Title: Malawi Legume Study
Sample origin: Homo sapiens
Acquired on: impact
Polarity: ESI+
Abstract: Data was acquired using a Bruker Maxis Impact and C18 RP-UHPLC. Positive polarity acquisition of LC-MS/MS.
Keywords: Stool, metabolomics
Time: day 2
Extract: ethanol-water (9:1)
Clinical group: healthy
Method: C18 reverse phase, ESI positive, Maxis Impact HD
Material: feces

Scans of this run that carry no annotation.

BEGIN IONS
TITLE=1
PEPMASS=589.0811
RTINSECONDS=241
89.0588 8
99.9845 6
102.0641 7
124.0799 8
131.0256 6
133.0847 9
144.0781 19
146.0670 7
164.0674 6
166.0913 8
174.0605 7
177.1140 23
181.0994 6
188.1025 6
194.9171 6
221.1404 7
226.8754 6
232.1270 8
235.7973 10
269.1393 6
301.1590 11
343.1660 100
344.1731 25
357.2786 7
391.7203 7
395.2237 11
411.2319 6
413.2329 18
466.2351 12
467.2400 7
493.1922 9
511.2036 17
547.2197 6
587.2781 9
587.3264 9
589.0726 32
END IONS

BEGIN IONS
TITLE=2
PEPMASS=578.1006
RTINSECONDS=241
87.0422 17
89.0597 97
102.0670 29
113.0572 7
120.0765 11
124.0573 7
124.0815 31
133.0854 100
134.0928 8
146.0938 47
147.1027 7
155.0994 15
161.1196 9
164.1000 7
166.0936 13
168.1082 23
175.0937 7
177.1123 69
178.1128 11
188.0993 22
190.1206 11
199.1250 55
210.1180 9
219.1130 9
221.1399 48
232.1301 8
243.1545 8
265.1700 16
327.9698 7
415.2645 8
468.1281 9
495.4948 7
530.3644 8
550.3702 7
568.8466 10
576.3152 9
END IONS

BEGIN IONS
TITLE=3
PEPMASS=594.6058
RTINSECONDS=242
89.0589 63
102.0672 29
111.0727 10
124.0802 28
131.0695 9
133.0846 47
144.0749 11
146.0930 12
166.0902 16
177.1131 42
188.1071 22
188.8312 11
204.0836 10
210.1168 11
221.1395 12
232.1254 17
235.7905 13
236.1312 10
243.1465 9
254.1432 15
265.1574 12
283.1774 13
343.1665 100
344.1694 34
395.2193 11
413.2345 23
414.2365 13
431.2379 12
466.2188 10
494.1966 11
511.2039 42
512.2112 9
529.2170 44
551.0405 10
591.3138 42
592.3118 34
END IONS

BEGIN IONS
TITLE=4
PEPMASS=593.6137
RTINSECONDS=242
80.0521 11
89.0596 71
102.0631 14
124.0780 12
133.0869 42
146.0900 13
166.0883 13
168.1029 21
177.1116 46
188.1029 29
190.1040 18
193.1203 9
199.1283 10
204.0883 11
210.1216 12
221.1326 11
270.1182 9
283.1772 12
309.1967 9
320.1771 9
343.1660 100
344.1694 46
345.1771 10
346.1816 12
395.2220 21
413.2364 26
414.2404 12
449.2565 11
466.2422 14
467.2135 10
493.1945 16
511.2050 26
529.2178 28
530.2238 13
547.2210 19
591.3156 60
END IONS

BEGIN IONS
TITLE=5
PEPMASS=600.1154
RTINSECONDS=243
80.0530 22
87.0455 12
89.0591 71
102.0676 39
117.0891 20
124.0795 27
133.0864 100
134.0891 8
146.0924 16
152.0582 14
155.1002 46
157.0872 5
166.0904 11
168.1082 12
175.0875 9
177.0859 6
177.1144 61
185.7862 6
188.1053 10
190.1181 14
199.1262 47
212.1309 7
220.1304 6
221.1381 37
243.1546 7
254.1389 8
263.1476 12
265.1687 12
276.1689 6
283.1703 6
285.8477 8
324.0358 6
327.1950 8
483.2967 6
594.5837 6
600.1088 8
END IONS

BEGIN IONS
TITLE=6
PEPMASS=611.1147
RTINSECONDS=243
80.0544 18
82.9348 6
87.0427 14
89.0597 100
102.0673 24
107.0733 8
124.0788 23
133.0859 80
144.0782 10
146.0897 15
155.1010 14
166.0947 10
168.1021 7
174.0721 6
175.0964 12
177.1120 54
180.1046 12
188.1027 10
199.1298 8
210.1161 17
221.1378 24
222.1470 10
243.1481 14
263.1526 7
276.1567 8
298.1674 7
303.1767 6
304.1785 6
309.1890 9
324.1880 7
396.2385 6
459.2790 7
468.2597 6
511.2006 6
607.8469 7
END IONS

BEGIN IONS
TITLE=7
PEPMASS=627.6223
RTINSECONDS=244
80.0524 15
89.0579 100
90.0626 9
102.0721 14
124.0805 18
133.0853 87
134.0868 11
144.0742 16
146.0961 17
155.0988 12
166.0906 37
168.1068 25
173.1069 15
177.1113 46
188.1033 57
210.1186 27
214.1198 10
221.1442 25
226.0862 11
232.1227 15
240.1147 12
243.1500 21
254.1384 13
265.1685 13
285.8235 11
286.1571 11
298.1669 18
300.8507 10
302.1836 9
307.1053 9
308.1926 9
338.8468 9
415.3502 10
438.2562 9
535.1882 11
624.0265 29
END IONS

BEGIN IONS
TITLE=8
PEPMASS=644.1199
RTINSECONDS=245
80.0539 25
89.0590 61
99.9848 8
102.0669 11
124.0796 18
133.0865 100
144.0776 9
146.0931 15
155.1005 24
156.1111 7
166.0918 10
168.1119 9
177.1137 44
181.1033 9
188.1024 16
193.1125 7
199.1300 18
204.9507 8
208.1380 10
210.1189 14
221.1403 14
234.1206 7
247.1591 7
265.1599 10
280.1649 7
309.8346 7
328.1606 8
330.1998 7
353.1967 9
399.2085 7
543.2093 7
615.3555 9
632.0991 7
642.3141 6
644.1202 41
END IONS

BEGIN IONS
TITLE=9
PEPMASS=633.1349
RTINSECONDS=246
80.0531 21
87.0464 30
89.0603 68
102.0679 22
107.0683 8
120.0750 9
122.0630 13
124.0817 26
133.0845 100
134.0891 18
146.0941 11
155.1000 23
155.1248 9
161.1199 18
166.0924 15
168.1094 39
177.1125 82
188.1082 12
190.1214 14
199.1237 28
210.1176 12
221.1367 37
222.1435 8
242.1620 8
243.1495 17
298.1838 9
301.8390 9
309.1840 8
320.6893 10
329.8749 18
383.2561 13
426.8905 9
528.8834 8
593.3117 8
606.8367 9
631.6071 14
END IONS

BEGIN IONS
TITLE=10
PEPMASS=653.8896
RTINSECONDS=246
80.0547 27
87.0461 20
89.0590 100
102.0675 53
113.0603 9
124.0806 38
131.0727 11
133.0853 99
134.0888 10
144.0752 8
146.0931 25
155.1032 8
159.1024 8
164.1059 10
166.0927 9
168.1086 38
175.0981 12
177.1120 61
178.1192 9
188.1038 21
190.1219 13
199.0681 7
199.1290 15
210.1156 12
221.1385 42
243.1265 7
243.1478 12
254.1458 15
265.1669 12
283.1750 12
287.1792 8
298.1581 12
415.2564 8
580.1157 7
637.2264 8
652.3571 8
END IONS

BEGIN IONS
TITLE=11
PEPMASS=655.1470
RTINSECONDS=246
80.0540 5
87.0420 10
89.0587 51
102.0672 16
111.0714 4
117.0895 12
124.0798 22
131.0677 11
133.0857 100
134.0854 5
144.0784 4
146.0949 24
155.0995 26
157.0866 4
168.1085 14
175.0934 6
177.1117 41
178.1170 5
188.1024 11
199.1270 25
210.1173 11
212.1348 6
219.1226 7
221.1392 23
222.1522 7
232.1300 5
235.8209 5
239.1537 5
243.1515 9
254.1441 5
265.1680 13
298.1710 8
329.8736 4
END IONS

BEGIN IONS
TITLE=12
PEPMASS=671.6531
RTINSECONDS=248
80.0541 19
86.0978 8
89.0588 78
102.0668 23
124.0798 16
133.0843 100
142.0895 7
146.0947 38
155.0998 14
161.1148 7
166.0983 8
177.1138 80
178.1179 7
188.1034 48
190.1243 13
199.1270 36
210.1163 8
219.1180 12
221.1366 16
232.1333 15
237.1401 8
243.1489 10
254.1411 12
265.1573 9
269.0814 7
276.1557 10
300.8724 10
313.6954 9
340.6960 10
349.1761 9
366.9610 8
398.2500 7
439.2390 9
469.7548 7
525.2882 9
607.4438 8
END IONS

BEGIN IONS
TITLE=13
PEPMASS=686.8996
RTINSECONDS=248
87.0426 14
89.0589 92
102.0675 35
111.0722 9
117.0926 8
124.0790 13
133.0857 100
144.0768 15
146.0944 19
155.1004 18
164.1165 11
166.0901 28
168.1069 20
177.0808 10
177.1126 44
178.1196 11
188.1043 9
189.1085 9
190.1194 11
193.1111 9
199.1310 33
206.9935 7
210.1154 14
219.1231 8
221.1407 40
228.8067 8
232.1299 14
243.1217 7
243.1570 27
263.1358 8
265.1490 9
329.8751 10
386.2183 9
586.1609 8
615.3673 7
686.8900 8
END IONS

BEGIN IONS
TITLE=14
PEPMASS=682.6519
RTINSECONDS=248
80.0539 15
87.0426 16
89.0588 60
90.0640 7
102.0671 12
117.0904 16
124.0807 28
131.0709 9
133.0853 100
134.0907 10
146.0957 16
152.0650 6
155.1023 15
166.0893 36
177.1125 41
188.1043 16
190.1188 12
210.1137 11
221.1406 31
232.1324 9
243.1437 9
245.1388 7
253.8367 7
265.1641 19
270.8478 7
298.1525 8
305.1572 8
331.2004 8
358.6897 10
360.8881 8
371.7552 7
469.6568 7
485.2974 8
513.2790 10
637.2918 8
680.8770 7
END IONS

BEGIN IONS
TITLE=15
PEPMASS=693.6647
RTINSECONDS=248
80.0561 16
87.0417 14
89.0587 50
102.0674 38
117.0952 8
124.0808 38
133.0855 100
144.0767 11
146.0952 10
155.0918 10
166.0889 26
175.0875 10
177.1149 43
188.1028 22
190.1295 9
199.0954 8
210.1164 10
212.1339 9
221.1362 48
232.1335 15
243.1524 8
251.0801 13
254.1375 12
263.1409 11
263.8164 8
265.1640 17
276.1570 8
276.8129 8
287.1492 15
287.1687 13
327.2055 10
345.8699 8
350.1893 10
352.2346 9
353.7029 8
629.3499 9
END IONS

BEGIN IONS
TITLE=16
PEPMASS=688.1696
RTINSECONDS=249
87.0445 15
89.0582 58
102.0672 34
107.0719 12
111.0744 7
117.0895 11
124.0806 48
133.0859 100
146.0919 20
155.1013 8
166.0900 11
168.1076 13
175.0912 6
177.1116 82
190.1176 9
199.1253 41
200.8002 6
203.1319 7
207.0531 8
212.1287 11
221.1381 28
243.1498 11
265.1649 13
342.2001 8
362.9555 6
367.9776 9
381.1859 7
384.0510 7
395.1595 7
468.9424 6
570.8108 8
572.5070 7
580.6273 7
603.3184 6
681.1183 7
685.6617 11
END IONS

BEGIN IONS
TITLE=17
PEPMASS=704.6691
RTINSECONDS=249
80.0539 12
87.0454 29
89.0584 72
102.0662 12
113.0674 6
117.0914 12
124.0800 38
133.0865 100
134.0937 8
144.0756 18
146.0939 16
161.1166 7
166.0901 15
169.8127 6
177.1116 25
188.1035 22
189.0370 6
190.1218 8
199.1251 16
210.1191 18
221.1390 36
234.1338 6
243.1498 8
253.1204 6
254.1383 6
270.8511 8
283.1778 7
287.1656 8
294.8333 9
296.1903 14
309.1762 9
325.6702 6
438.2501 7
494.5852 6
644.0117 11
692.3710 8
END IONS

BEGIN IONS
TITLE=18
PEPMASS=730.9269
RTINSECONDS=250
80.0559 7
87.0425 22
89.0587 58
102.0676 13
113.0561 6
117.0914 9
124.0818 29
131.0704 13
133.0858 100
139.0770 5
144.0773 11
146.0939 15
155.1003 20
159.1004 4
168.1099 12
177.1125 61
188.1047 8
199.1261 23
207.0529 4
210.1151 10
212.1269 8
221.1385 32
232.1328 6
243.1512 16
244.1590 6
254.1423 4
265.1643 16
287.1769 9
298.1696 5
307.1662 4
484.2876 4
729.3973 6
730.9290 13
END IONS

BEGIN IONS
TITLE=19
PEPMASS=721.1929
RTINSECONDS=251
80.0530 22
87.0424 27
89.0583 99
90.0652 17
102.0672 38
113.0591 13
115.0756 11
117.0938 11
124.0830 42
133.0870 100
144.0778 8
146.0934 25
155.1002 33
168.1079 25
175.0959 12
177.1139 71
190.1203 12
199.1287 19
200.1384 12
203.1313 8
210.1158 17
221.1397 37
243.1695 12
263.1541 8
265.1646 16
276.1498 16
285.1258 8
287.1754 10
309.1877 14
321.8481 10
353.2168 8
483.2733 12
620.1487 8
625.3858 8
642.2046 8
658.4170 9
END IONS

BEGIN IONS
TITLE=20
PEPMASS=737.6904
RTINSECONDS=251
80.0533 14
89.0595 59
102.0669 36
117.0897 18
124.0805 26
131.0685 10
133.0856 100
144.0744 20
146.0714 10
146.0922 12
155.0985 22
175.0984 11
177.1120 47
187.0935 9
188.1071 14
190.1225 10
199.1236 29
212.1370 12
221.0943 8
221.1406 33
232.1292 11
233.0666 9
234.1506 14
243.1518 27
254.1439 8
263.1397 10
272.8489 10
283.1726 8
301.8441 12
309.1732 11
331.2071 10
363.0382 10
371.2278 9
611.3198 11
701.3848 10
736.1650 14
END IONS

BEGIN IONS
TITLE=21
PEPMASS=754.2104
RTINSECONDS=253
80.0555 25
87.0425 15
89.0594 77
90.0619 8
102.0693 20
102.1144 6
113.0594 11
117.0908 9
124.0802 15
131.0711 6
133.0856 100
142.0919 6
146.0925 15
155.1006 10
166.0900 10
168.1071 9
175.0972 13
177.1105 66
188.1035 16
190.1236 23
199.1256 20
203.1270 8
219.1108 11
221.1390 35
232.1338 10
243.1536 19
265.1665 20
286.1760 8
336.3408 6
362.7295 7
371.2294 6
485.2913 11
547.3378 7
646.0683 6
703.4207 6
751.1690 7
END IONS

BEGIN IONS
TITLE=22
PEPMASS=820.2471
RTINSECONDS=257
80.0533 21
87.0418 31
89.0582 43
101.9736 10
102.0669 24
117.0906 28
124.0802 40
125.0835 8
133.0853 100
134.0849 10
155.0988 12
161.1180 10
168.1097 16
177.0832 8
177.1133 74
199.1225 37
210.1089 10
219.1232 9
221.1417 21
234.1485 11
239.1487 17
243.1488 29
250.7971 9
265.1670 26
279.8400 15
325.1568 9
351.2089 8
397.2322 11
463.2573 8
483.2891 9
520.6597 9
711.4063 14
712.6096 8
816.0032 8
818.6445 10
818.7267 16
END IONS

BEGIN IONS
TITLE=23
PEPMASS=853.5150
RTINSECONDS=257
80.0527 23
87.0423 18
89.0585 98
102.0673 8
113.0585 7
117.0915 21
124.0809 33
131.0676 27
133.0845 100
144.0733 6
146.0952 15
155.0992 14
159.1031 11
166.0869 8
168.1062 10
175.0931 9
177.1091 57
189.0410 5
199.1255 16
212.1323 7
219.1225 9
221.1380 54
234.1407 8
243.1523 13
265.1650 23
277.1006 6
285.8341 8
295.0135 5
309.1929 16
323.8662 6
371.2194 5
407.2627 5
485.3008 7
626.3682 6
767.4700 5
851.7405 8
END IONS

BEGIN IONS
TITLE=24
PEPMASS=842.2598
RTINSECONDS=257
80.0520 14
87.0414 11
89.0587 62
102.0657 23
107.0688 6
111.0736 7
113.0573 9
117.0902 16
124.0821 20
131.0707 7
133.0854 100
134.0889 9
146.0931 17
155.1001 9
159.0973 9
168.1094 16
177.1123 52
190.1131 9
199.1254 13
210.1162 9
219.1199 6
221.1375 46
222.1411 6
243.1478 19
263.1502 10
265.1679 14
283.1761 6
287.1741 14
298.1646 6
309.1942 17
309.6939 5
315.1957 7
351.1870 5
397.2455 8
840.6297 6
840.7366 7
END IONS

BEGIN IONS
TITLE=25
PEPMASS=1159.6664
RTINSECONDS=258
124.0802 4
133.0882 7
166.0885 5
188.0947 4
303.1182 4
353.8577 4
368.9741 5
397.9482 4
523.2422 4
587.2592 4
612.9316 4
659.5051 4
696.1890 5
872.8636 4
886.7552 6
908.3057 5
953.8857 4
969.4965 4
1018.3829 6
1026.0447 4
1044.9221 4
1101.6454 5
1121.8053 4
1146.0541 5
1153.2878 4
1156.0419 4
1156.7103 8
1157.3662 10
1157.6902 17
1158.0045 9
1158.1456 5
1159.6719 100
END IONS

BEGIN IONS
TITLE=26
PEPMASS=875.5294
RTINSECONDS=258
80.0520 8
87.0423 19
89.0580 73
90.0625 5
102.0670 22
113.0608 10
115.0748 8
117.0904 17
124.0799 21
131.0663 7
133.0845 100
134.0858 6
146.0924 17
155.0972 10
161.1168 9
166.0934 6
168.1062 23
177.1123 75
188.1003 5
199.1255 11
221.1362 53
243.1219 6
243.1515 20
265.1693 17
287.1789 11
309.1939 8
327.1963 8
353.2156 11
355.2239 6
397.2371 6
485.2888 7
529.3380 7
626.3756 7
771.4313 7
873.7663 6
874.0059 7
END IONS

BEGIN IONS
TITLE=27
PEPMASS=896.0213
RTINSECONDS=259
80.0535 10
87.0439 25
89.0584 93
90.0598 9
102.0681 19
113.0583 6
115.0744 8
117.0893 14
124.0815 23
131.0706 13
133.0857 100
134.0889 15
137.0616 7
144.0774 12
146.0896 21
155.0985 16
161.1178 7
175.0934 12
177.1110 62
190.1147 6
199.1254 32
207.0504 7
212.1327 8
221.1374 35
234.1481 12
243.1504 41
256.1617 7
265.1646 28
283.1773 11
287.1557 6
300.1863 7
309.1870 8
353.2134 13
397.2346 8
894.2381 11
896.0145 13
END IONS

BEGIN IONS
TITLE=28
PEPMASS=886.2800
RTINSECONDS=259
80.0530 18
87.0412 22
89.0581 100
102.0619 10
113.0564 12
117.0875 8
124.0793 30
131.0665 14
133.0851 88
134.0915 15
146.0927 22
174.0730 7
175.0957 19
177.1099 64
178.1169 9
190.1162 19
199.1256 37
212.1333 9
219.1174 16
221.1358 31
234.1469 12
239.1478 7
243.1501 44
256.1559 9
265.1638 27
287.1734 11
287.6820 8
309.1914 15
327.1996 7
351.2090 8
353.2180 9
441.2673 16
529.3203 8
882.0176 8
884.0195 10
884.7507 9
END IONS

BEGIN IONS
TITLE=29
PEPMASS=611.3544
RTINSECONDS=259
80.0534 23
87.0425 22
89.0583 90
90.0617 5
102.0662 36
117.0898 10
124.0795 43
131.0681 7
133.0849 100
134.0880 7
144.0763 8
146.0928 33
155.0980 28
166.0893 12
168.1056 18
175.0934 8
177.1109 72
178.1135 5
188.1025 12
190.1194 10
199.1243 21
210.1154 8
219.1198 4
221.1376 29
232.1278 6
243.1493 10
254.1430 5
265.1629 10
END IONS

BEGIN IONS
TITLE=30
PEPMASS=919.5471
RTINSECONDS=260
87.0421 14
89.0582 76
102.0648 23
113.0578 6
117.0851 10
124.0781 12
131.0723 10
133.0842 100
134.0859 6
146.0930 20
155.0982 19
157.0842 5
161.1142 5
175.0922 11
176.1003 5
177.1086 72
178.1156 5
190.1199 6
199.1253 16
221.1348 30
232.1251 6
234.1432 8
243.1500 12
265.1630 26
266.1624 6
279.8296 6
287.1759 14
309.1844 20
353.2173 6
371.2246 7
441.2564 6
529.3115 7
917.0482 5
917.2917 8
917.7642 5
918.0128 12
END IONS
